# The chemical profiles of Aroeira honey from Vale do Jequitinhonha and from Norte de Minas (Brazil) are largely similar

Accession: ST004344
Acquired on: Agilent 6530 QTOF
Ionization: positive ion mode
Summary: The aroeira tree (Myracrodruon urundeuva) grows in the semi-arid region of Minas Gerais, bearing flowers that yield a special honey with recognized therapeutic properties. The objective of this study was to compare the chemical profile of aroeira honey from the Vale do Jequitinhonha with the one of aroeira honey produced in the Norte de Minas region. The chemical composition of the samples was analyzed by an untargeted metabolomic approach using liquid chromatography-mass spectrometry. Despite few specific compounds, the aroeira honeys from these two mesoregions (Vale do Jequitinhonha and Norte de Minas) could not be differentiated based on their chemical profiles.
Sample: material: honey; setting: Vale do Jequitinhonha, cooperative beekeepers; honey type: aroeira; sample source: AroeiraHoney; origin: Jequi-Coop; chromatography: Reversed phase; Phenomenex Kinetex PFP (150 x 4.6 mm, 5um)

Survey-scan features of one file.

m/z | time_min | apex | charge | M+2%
286.203 | 9.37 | 2.9e3 | - | -
251.015 | 9.37 | 2.3e3 | - | -
147.983 | 9.37 | 1.7e3 | - | -
372.157 | 9.37 | 9.8e2 | - | -
163.978 | 9.37 | 9.7e2 | - | -
316.979 | 9.37 | 9.7e2 | - | -
107.050 | 9.37 | 3.4e3 | - | -
191.002 | 9.37 | 3.3e3 | - | -
399.045 | 9.37 | 2.5e3 | - | -
347.124 | 9.37 | 2.0e3 | - | -
315.155 | 9.37 | 1.9e3 | - | -
421.019 | 9.37 | 1.7e3 | - | -
244.046 | 9.37 | 1.6e3 | - | -
204.010 | 9.37 | 1.5e3 | - | -
351.133 | 9.37 | 1.4e3 | - | -
275.998 | 9.37 | 1.4e3 | - | -
172.062 | 9.37 | 1.3e3 | - | -
483.146 | 9.37 | 1.3e3 | - | -
207.032 | 9.37 | 1.0e3 | - | -
383.063 | 9.37 | 9.5e2 | - | -
249.026 | 9.38 | 2.5e3 | - | -
365.106 | 9.38 | 1.5e3 | - | -
153.028 | 9.38 | 1.5e3 | - | -
123.080 | 9.38 | 1.4e3 | - | -
257.134 | 9.38 | 1.1e3 | - | -
151.075 | 9.38 | 1.0e3 | - | -
249.024 | 9.39 | 3.1e3 | - | -
359.132 | 9.39 | 2.6e3 | - | -
379.103 | 9.39 | 2.0e3 | - | -
305.156 | 9.39 | 1.6e3 | - | -
123.043 | 9.39 | 1.5e3 | - | -
300.996 | 9.39 | 1.2e3 | - | -
175.005 | 9.39 | 1.1e3 | - | -
426.158 | 9.39 | 9.9e2 | - | -
109.067 | 9.40 | 1.7e3 | - | -
207.140 | 9.40 | 1.5e3 | - | -
149.094 | 9.40 | 1.2e3 | - | -
343.132 | 9.40 | 1.1e3 | - | -
111.093 | 9.40 | 1.0e3 | - | -
273.123 | 9.41 | 3.0e3 | - | -
137.964 | 9.41 | 1.1e3 | - | -
382.141 | 9.41 | 1.0e3 | - | -
109.028 | 9.41 | 1.0e3 | - | -
371.228 | 9.42 | 2.9e3 | 1 | -
388.254 | 9.42 | 1.5e3 | - | -
124.037 | 9.42 | 1.4e3 | - | -
345.148 | 9.42 | 1.3e3 | - | -
104.107 | 9.42 | 1.2e3 | - | -
265.103 | 9.42 | 1.0e3 | - | -
162.110 | 9.42 | 1.0e3 | - | -
127.038 | 9.43 | 1.2e3 | - | -
335.098 | 9.43 | 1.2e3 | - | -
174.055 | 9.43 | 2.1e3 | - | -
391.286 | 9.43 | 1.3e3 | - | -
183.093 | 9.43 | 1.2e3 | - | -
149.061 | 9.45 | 1.9e3 | - | -
267.067 | 9.45 | 1.4e3 | - | -
307.110 | 9.45 | 9.7e2 | - | -
270.087 | 9.46 | 2.1e3 | - | -
132.103 | 9.46 | 1.1e3 | - | -
225.112 | 9.46 | 9.9e2 | - | -
176.073 | 9.47 | 3.1e3 | - | -
197.013 | 9.47 | 1.3e3 | - | -
166.087 | 9.47 | 1.2e3 | - | -
216.124 | 9.47 | 1.1e3 | - | -
311.168 | 9.47 | 9.6e2 | - | -
292.165 | 9.48 | 1.7e3 | - | -
289.124 | 9.48 | 1.5e3 | - | -
269.129 | 9.48 | 4.1e3 | - | -
305.155 | 9.48 | 1.3e3 | - | -
149.098 | 9.48 | 1.3e3 | - | -
283.171 | 9.48 | 1.1e3 | - | -
257.131 | 9.48 | 9.5e2 | - | -
185.109 | 9.49 | 1.7e3 | - | -
223.098 | 9.49 | 1.3e3 | - | -
105.035 | 9.49 | 1.3e3 | - | -
148.040 | 9.49 | 1.1e3 | - | -
209.115 | 9.50 | 3.3e3 | - | -
407.188 | 9.50 | 2.0e3 | - | -
414.268 | 9.50 | 1.3e3 | - | -
411.157 | 9.50 | 1.2e3 | - | -
267.120 | 9.51 | 1.8e3 | - | -
463.174 | 9.51 | 1.7e3 | - | -
127.075 | 9.51 | 1.2e3 | - | -
182.118 | 9.51 | 1.1e3 | - | -
126.949 | 9.51 | 9.8e2 | - | -
158.060 | 9.52 | 1.6e3 | - | -
245.078 | 9.52 | 1.3e3 | - | -
352.111 | 9.52 | 1.1e3 | - | -
188.071 | 9.53 | 3.0e3 | - | -
127.074 | 9.53 | 1.3e3 | - | -
367.073 | 9.53 | 1.3e3 | - | -
311.113 | 9.53 | 1.2e3 | - | -
382.147 | 9.53 | 1.1e3 | - | -
114.092 | 9.53 | 1.6e3 | - | -
152.901 | 9.53 | 1.2e3 | - | -
363.112 | 9.53 | 1.2e3 | - | -
233.135 | 9.53 | 1.0e3 | - | -
217.104 | 9.54 | 1.3e3 | - | -
128.071 | 9.54 | 1.3e3 | - | -
